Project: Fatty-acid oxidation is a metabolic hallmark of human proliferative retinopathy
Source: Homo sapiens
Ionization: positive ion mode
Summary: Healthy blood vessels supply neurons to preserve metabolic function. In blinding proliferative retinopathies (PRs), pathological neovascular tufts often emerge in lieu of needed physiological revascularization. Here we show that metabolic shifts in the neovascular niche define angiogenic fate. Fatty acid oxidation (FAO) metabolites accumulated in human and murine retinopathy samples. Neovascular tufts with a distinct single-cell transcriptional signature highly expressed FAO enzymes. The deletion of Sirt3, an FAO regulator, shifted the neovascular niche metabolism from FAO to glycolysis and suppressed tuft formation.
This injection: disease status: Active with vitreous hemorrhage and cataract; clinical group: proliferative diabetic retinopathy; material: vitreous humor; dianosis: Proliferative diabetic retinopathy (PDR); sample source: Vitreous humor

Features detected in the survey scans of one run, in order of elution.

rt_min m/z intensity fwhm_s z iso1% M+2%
2.45 141.091 4.1e5 5 - - -
2.45 172.169 4.1e5 3 - - -
2.45 123.117 3.9e5 4 - - -
2.45 243.123 3.9e5 5 - - -
2.45 184.169 3.8e5 2 - - -
2.45 426.358 3.7e5 2 - - -
2.45 135.117 3.7e5 3 - - -
2.45 239.200 3.5e5 3 - - -
2.45 352.321 3.5e5 3 - - -
2.45 438.378 3.4e5 3 - - -
2.45 181.159 3.1e5 3 - - -
2.45 165.164 3.1e5 2 - - -
2.45 475.297 3.0e5 2 - - -
2.45 296.258 3.0e5 3 - - -
2.45 127.075 2.9e5 3 - - -
2.45 83.085 2.9e5 3 - - -
2.45 161.132 2.7e5 3 - - -
2.45 233.190 2.7e5 2 - - -
2.45 266.152 2.6e5 3 - - -
2.45 599.250 2.6e5 3 1 50 -
2.45 294.243 2.5e5 3 - - -
2.45 328.321 2.4e5 2 - - -
2.45 143.070 2.4e5 5 - - -
2.45 419.184 2.2e5 3 - - -
2.45 228.588 2.1e5 2 - - -
2.45 221.190 2.1e5 2 - - -
2.45 111.117 2.0e5 3 - - -
2.45 263.237 2.0e5 3 - - -
2.45 161.096 2.0e5 9 - - -
2.45 191.143 1.9e5 4 - - -
2.45 452.373 1.8e5 2 - - -
2.45 203.179 1.8e5 3 - - -
2.45 210.185 1.6e5 3 - - -
2.45 189.091 1.5e5 4 - - -
2.45 183.174 1.5e5 3 - - -
2.45 350.305 1.5e5 3 - - -
2.45 269.138 1.4e5 5 - - -
2.45 113.096 1.4e5 3 - - -
2.45 267.159 1.4e5 7 - - -
2.45 105.070 1.3e5 4 - - -
2.45 370.331 1.3e5 2 - - -
2.45 266.211 1.3e5 2 - - -
2.45 299.139 1.3e5 3 - - -
2.45 167.143 1.3e5 3 - - -
2.45 420.192 1.2e5 6 - - -
2.46 208.170 1.1e6 3 1 14 -
2.46 180.175 6.7e5 2 - - -
2.46 289.248 4.4e5 3 - - -
2.46 227.164 3.8e5 3 - - -
2.46 197.154 3.6e5 3 - - -
2.46 245.175 3.4e5 2 - - -
2.46 144.138 3.4e5 3 - - -
2.46 179.143 3.4e5 3 - - -
2.46 163.148 3.1e5 3 - - -
2.46 437.374 2.9e5 2 - - -
2.46 300.290 2.8e5 2 - - -
2.46 266.172 2.4e5 2 - - -
2.46 195.138 2.3e5 6 - - -
2.46 207.102 2.3e5 7 - - -
2.46 203.139 2.2e5 2 - - -
2.46 253.162 2.1e5 4 - - -
2.46 173.132 2.0e5 3 - - -
2.46 171.102 1.9e5 27 - - -
2.46 359.254 1.8e5 3 - - -
2.46 251.146 1.5e5 3 - - -
2.46 296.149 1.4e5 3 - - -
2.46 93.070 1.3e5 15 - - -
2.46 159.117 1.3e5 4 - - -
2.46 80.049 1.2e5 57 - - -
2.46 177.127 1.2e5 6 - - -
2.47 212.164 1.8e6 2 1 14 -
2.47 165.127 3.9e5 4 - - -
2.47 466.410 2.7e5 5 - - -
2.47 85.065 2.5e5 10 - - -
2.47 170.154 2.2e5 3 - - -
2.47 137.132 1.6e5 4 - - -
2.47 191.128 1.2e5 4 - - -
2.47 183.138 7.0e5 3 - - -
2.47 384.077 5.7e5 4 - - -
2.47 169.122 2.4e5 7 - - -
2.47 301.118 1.7e5 10 - - -
2.47 398.093 1.4e5 2 - - -
2.47 194.154 1.3e5 5 - - -
2.47 188.066 1.2e5 5 - - -
2.48 207.159 1.6e6 5 1 8 37
2.48 73.065 9.1e5 5 - - -
2.48 230.175 6.0e5 3 1 12 -
2.48 186.149 5.3e5 6 1 11 -
2.48 218.154 5.1e5 3 1 12 -
2.48 210.061 4.3e5 5 - - -
2.48 452.394 3.3e5 7 1 24 -
2.48 210.149 1.5e5 6 - - -
2.48 343.188 1.4e5 2 - - -
2.49 131.107 3.9e5 5 - - -
2.50 223.115 1.2e6 5 1 15 -
2.50 156.138 8.8e5 4 1 8 -
2.50 244.227 1.3e5 3 - - -
2.51 232.064 6.4e5 5 1 9 -
2.51 203.091 1.7e5 9 - - -
2.52 181.122 2.3e5 9 - - -
2.53 216.159 3.4e5 5 - - -
2.53 176.128 1.6e5 5 - - -
2.53 214.095 1.1e5 27 - - -
2.54 424.363 1.2e5 13 - - -
2.54 229.086 1.2e5 7 - - -
2.54 242.175 2.8e5 5 - - -
2.54 152.071 1.6e5 10 - - -
2.55 180.065 1.7e6 2 - - -
2.55 221.003 2.0e5 6 - - -
2.55 283.115 1.7e5 9 - - -
2.55 204.138 1.6e5 5 - - -
2.56 85.076 5.2e5 3 - - -
2.56 214.084 1.2e5 17 - - -
2.57 437.374 1.2e5 7 - - -
2.57 308.009 1.1e5 23 - - -
2.58 173.117 9.0e5 7 1 9 -
2.58 137.096 8.5e5 8 1 10 -
2.58 123.080 4.3e5 3 - - -
2.58 102.091 3.7e5 8 - - -
2.58 174.051 1.2e5 10 - - -
2.59 119.086 6.6e5 10 1 11 -
2.59 184.133 4.6e5 8 1 11 -
2.59 127.112 2.4e5 12 - - -
2.59 365.105 1.9e5 19 - - -
2.59 228.087 1.4e5 15 - - -
2.59 215.016 1.2e5 17 - - -
2.59 71.049 1.1e5 14 - - -
2.60 163.042 1.6e5 9 - - -
2.60 401.988 1.4e5 9 - - -
2.61 123.080 4.1e5 3 - - -
2.61 354.015 1.3e5 8 - - -
2.62 174.040 5.7e5 12 - - -
2.62 181.053 4.5e5 9 - - -
2.62 185.030 4.2e5 9 - - -
2.62 361.139 2.9e5 11 1 27 -
2.62 162.055 2.3e5 9 - - -
2.62 312.988 1.2e5 9 - - -
2.62 171.145 1.1e5 3 - - -
2.63 192.050 1.3e6 10 1 5 -
2.63 199.021 5.1e5 14 - - -
2.63 135.101 4.3e5 18 - - -
2.63 146.980 3.0e5 10 - - -
2.63 271.985 1.9e5 6 - - -
2.63 172.956 1.7e5 9 - - -
2.63 255.084 1.5e5 12 - - -
2.63 159.030 1.5e5 5 - - -
2.63 167.020 1.4e5 8 - - -
2.64 184.046 1.2e6 8 1 5 -
2.64 85.076 6.0e5 2 - - -
2.64 81.045 2.1e5 2 - - -
2.64 312.004 1.4e5 7 - - -
2.65 144.982 8.0e5 10 - - -
2.65 313.012 2.8e5 6 - - -
2.65 153.127 1.5e5 18 - - -
2.65 209.092 1.2e5 12 - - -
2.66 193.097 5.9e5 9 - - -
2.66 389.033 4.4e5 9 1 16 -
2.66 371.022 3.8e5 3 - - -
2.66 547.054 2.3e5 2 - - -
2.66 186.076 1.8e5 14 - - -
2.66 172.146 1.4e5 8 - - -
2.66 534.095 1.2e5 6 - - -
2.67 366.067 7.5e5 2 - - -
2.67 384.077 6.6e5 2 - - -
2.67 542.099 4.4e5 2 - - -
2.67 388.049 1.8e5 3 - - -
2.67 130.050 1.3e5 19 - - -
2.68 197.064 1.6e5 9 - - -
2.68 383.039 1.5e5 9 - - -
2.69 153.091 7.9e5 12 - - -
2.69 216.196 7.3e5 7 1 12 -
2.69 144.102 4.4e5 10 - - -
2.69 158.118 3.0e5 21 - - -
2.69 321.131 2.7e5 7 - - -
2.69 89.071 1.7e5 9 - - -
2.69 210.076 1.7e5 13 - - -
2.69 173.165 1.6e5 7 - - -
2.69 131.049 1.2e5 8 - - -
2.70 188.128 9.0e5 10 - - -
2.70 135.044 6.2e5 9 - - -
2.70 152.107 5.8e5 10 1 10 -
2.70 124.112 5.3e5 9 - - -
2.70 182.081 1.6e5 14 - - -
2.70 107.049 1.5e5 11 - - -
2.71 389.012 4.5e5 7 1 16 -
2.71 316.285 1.7e5 7 - - -
2.71 181.159 1.5e5 6 - - -
2.72 351.056 1.4e6 13 1 12 -
2.72 273.169 6.8e5 10 - - -
2.72 542.099 5.9e5 2 - - -
2.72 107.085 3.6e5 17 - - -
2.73 196.060 1.7e6 11 - - -
2.73 142.123 1.2e6 10 - - -
2.73 123.080 3.9e5 8 - - -
2.73 298.274 3.3e5 7 1 22 -
2.73 276.999 3.0e5 5 - - -
2.73 252.087 1.6e5 25 - - -
2.74 122.032 3.1e5 10 - - -
2.74 471.379 2.4e5 8 - - -
2.74 199.168 2.1e5 8 - - -
